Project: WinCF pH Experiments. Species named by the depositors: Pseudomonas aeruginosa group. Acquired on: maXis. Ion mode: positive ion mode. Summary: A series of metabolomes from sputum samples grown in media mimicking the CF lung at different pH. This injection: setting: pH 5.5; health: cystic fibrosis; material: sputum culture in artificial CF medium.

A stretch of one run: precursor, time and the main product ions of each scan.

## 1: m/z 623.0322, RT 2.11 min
623.0332|100;620.3351|10;558.0133|13;540.0793|10;540.0074|63;477.9863|22;455.9872|16;353.9630|8;304.9854|9;162.0258|9

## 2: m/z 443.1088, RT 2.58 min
385.6954|15;372.1111|14;364.0986|17;278.1534|14;255.0585|15;216.0875|52;152.0570|100;136.0622|55;135.0348|18;129.1069|14

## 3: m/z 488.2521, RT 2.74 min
226.1213|17;187.1076|44;171.1116|37;144.1393|14;144.1195|17;143.1179|100;138.0574|22;126.0568|18;116.0689|19;95.0261|14

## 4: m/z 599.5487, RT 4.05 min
599.5461|100;547.7099|14;470.4418|18;460.4115|25;402.7036|15;387.2072|16;382.1740|16;358.9431|15;203.0924|16;196.0862|15

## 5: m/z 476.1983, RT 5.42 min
355.2176|37;353.1706|19;339.2094|16;337.2049|100;325.1620|14;319.1901|29;244.1339|16;231.9831|35;213.9646|21;119.0859|14

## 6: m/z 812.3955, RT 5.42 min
599.4264|8;439.1459|8;435.1752|11;418.1679|9;417.1627|50;304.2301|25;303.2285|100;299.2707|9;298.2722|34;184.0745|10

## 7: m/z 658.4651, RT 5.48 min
634.9214|10;591.9053|10;437.1933|15;303.2249|10;277.1385|10;245.2663|24;244.2625|100;241.1490|10;228.1006|11;101.0719|11

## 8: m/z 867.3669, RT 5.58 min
800.8561|5;562.0468|4;455.2314|5;455.1688|27;454.1714|35;453.2497|4;453.1690|100;438.1963|5;437.1979|10;270.0073|5

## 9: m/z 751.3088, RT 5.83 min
581.4960|9;495.9928|13;438.1962|49;437.1939|76;338.2371|10;338.1078|29;337.1041|100;335.2191|13;184.0757|14;144.0630|10

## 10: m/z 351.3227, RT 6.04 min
233.0659|13;212.1051|13;179.1475|16;168.9993|15;127.0717|100;124.0763|14;115.0791|13;113.8966|13;107.0983|14;105.0714|15

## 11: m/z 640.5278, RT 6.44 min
505.3417|11;400.2501|16;399.2520|37;301.1619|12;300.1680|13;299.1620|100;243.2864|13;242.2849|78;199.0730|80;66.0246|11

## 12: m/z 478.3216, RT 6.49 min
478.3232|100;430.2689|12;420.1857|13;341.3039|28;329.2058|11;209.1137|12;209.0505|11;148.0192|10;143.9986|12;94.1003|13

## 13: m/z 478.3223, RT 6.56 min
478.3217|100;435.3798|7;343.2068|7;341.3060|31;310.3102|11;285.2871|7;274.9586|11;207.1034|7;201.9779|8;110.0350|7

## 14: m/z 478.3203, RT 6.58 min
478.3213|100;475.3483|10;461.9103|11;435.8322|12;343.2271|15;341.3103|18;308.1912|12;266.2579|11;131.0372|10;95.0900|10

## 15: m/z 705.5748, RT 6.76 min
367.2836|6;366.2852|10;365.2842|26;364.2831|100;363.2473|6;340.2897|7;339.2878|12;237.0397|3;185.0755|4;184.0719|42

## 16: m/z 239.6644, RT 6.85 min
231.1367|10;218.1345|100;204.1200|53;203.1171|18;196.1076|16;165.1045|16;160.9499|11;157.0861|14;154.0667|11;151.0852|12

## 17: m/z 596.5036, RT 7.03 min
319.2353|8;301.1432|11;299.2534|10;272.3348|13;271.3203|16;270.3149|100;253.2554|9;184.9025|8;184.0709|13;119.0864|19

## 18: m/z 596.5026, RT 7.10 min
411.3819|14;321.2362|31;299.2262|13;281.2467|15;271.3188|17;270.3162|100;177.1163|19;133.0895|22;132.0745|14;119.0863|43

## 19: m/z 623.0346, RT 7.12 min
623.0361|28;620.4376|9;619.4327|8;540.0041|17;475.9942|9;327.2329|10;323.2383|13;322.2436|55;321.2401|100;199.1488|7

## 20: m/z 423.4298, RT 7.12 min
423.4292|100;414.8282|17;350.3341|17;322.2490|17;321.2387|30;299.2607|17;164.9238|15;151.0970|27;136.9269|16;123.1271|17

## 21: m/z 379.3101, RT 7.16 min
379.3108|100;366.8040|7;312.3402|8;195.0883|7;182.0843|11;149.0196|7;138.8151|7;137.1317|7;133.0999|7;105.0693|9

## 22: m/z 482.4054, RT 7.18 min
467.3560|15;314.7159|15;311.2697|14;283.1727|29;253.0782|13;177.1076|31;147.0438|14;134.0890|21;133.0850|100;81.8907|16

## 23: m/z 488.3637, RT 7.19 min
488.3636|100;468.3363|15;425.1588|16;390.6886|14;313.2859|15;310.8735|18;268.2693|19;184.0762|15;179.1448|17;179.1129|20

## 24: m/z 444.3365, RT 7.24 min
444.3365|100;437.2436|24;309.2141|21;264.2598|21;181.0839|26;163.0216|23;147.1183|25;140.1413|22;121.1028|22;109.0653|21

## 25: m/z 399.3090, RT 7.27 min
399.3040|100;311.2921|22;298.2689|12;282.2809|12;249.0873|13;198.9636|12;147.1208|14;123.1148|12;114.0938|16;91.0593|12

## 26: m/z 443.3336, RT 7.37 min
443.3348|100;341.2338|16;334.1367|12;310.3059|15;235.1642|14;188.1600|13;184.0789|14;164.9333|15;127.0810|13;124.0540|16

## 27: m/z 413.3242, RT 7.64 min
413.3221|100;382.3602|14;356.2664|19;310.9501|17;267.1566|15;256.2657|14;194.0981|19;184.0714|24;166.0608|15;153.0598|17

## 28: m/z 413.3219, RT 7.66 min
413.3212|100;394.3981|12;383.3329|12;365.3395|13;324.9569|12;250.2526|13;184.0680|18;161.0582|12;144.0819|13;135.1094|12

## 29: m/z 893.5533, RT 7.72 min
630.5492|2;332.1910|6;331.1871|27;315.1823|2;314.1797|28;313.1777|100

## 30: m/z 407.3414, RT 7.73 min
407.3413|100;404.0408|3;337.2393|3;334.3447|3;264.2675|6;196.9750|3;184.0721|11;153.1755|3;147.1150|5;125.0040|3
